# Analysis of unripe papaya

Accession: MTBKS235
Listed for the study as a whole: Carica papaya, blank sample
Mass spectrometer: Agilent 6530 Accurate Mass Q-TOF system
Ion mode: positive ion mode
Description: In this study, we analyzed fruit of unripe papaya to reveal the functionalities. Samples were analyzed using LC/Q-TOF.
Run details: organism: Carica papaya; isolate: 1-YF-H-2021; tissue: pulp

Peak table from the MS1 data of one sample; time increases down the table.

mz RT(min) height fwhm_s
182.967 18.47 1.4e3 4
369.275 18.49 1.9e3 2
399.140 18.50 1.7e3 5
270.203 18.51 1.6e3 1
182.970 18.52 1.4e3 3
252.187 18.52 1.3e3 2
112.009 18.54 1.4e3 2
112.006 18.60 1.8e3 4
404.091 18.63 1.8e3 4
369.275 18.64 1.9e3 4
182.971 18.66 1.3e3 6
112.007 18.67 1.9e3 7
140.953 18.67 1.3e3 20
182.971 18.72 1.3e3 4
149.953 18.76 1.7e3 10
151.949 18.76 1.3e3 16
143.001 18.79 2.0e3 9
168.048 18.81 2.4e3 4
182.970 18.82 1.3e3 3
158.963 18.82 2.3e3 2
112.007 18.86 2.4e3 27
168.052 18.86 2.4e3 2
183.193 18.86 2.2e3 4
182.970 18.88 1.4e3 3
158.002 18.89 1.5e3 26
223.989 18.91 2.2e3 31
128.023 18.91 1.3e3 7
158.965 18.92 2.5e3 41
183.195 18.96 1.3e3 3
158.968 18.97 2.4e3 4
182.971 18.98 1.3e3 2
223.987 19.01 1.7e3 10
182.968 19.04 1.3e3 5
149.952 19.06 2.0e3 32
143.001 19.08 2.5e3 20
223.991 19.08 1.7e3 2
182.192 19.08 2.3e3 2
158.968 19.09 2.0e3 2
97.969 19.11 1.5e3 47
383.260 19.11 1.4e3 2
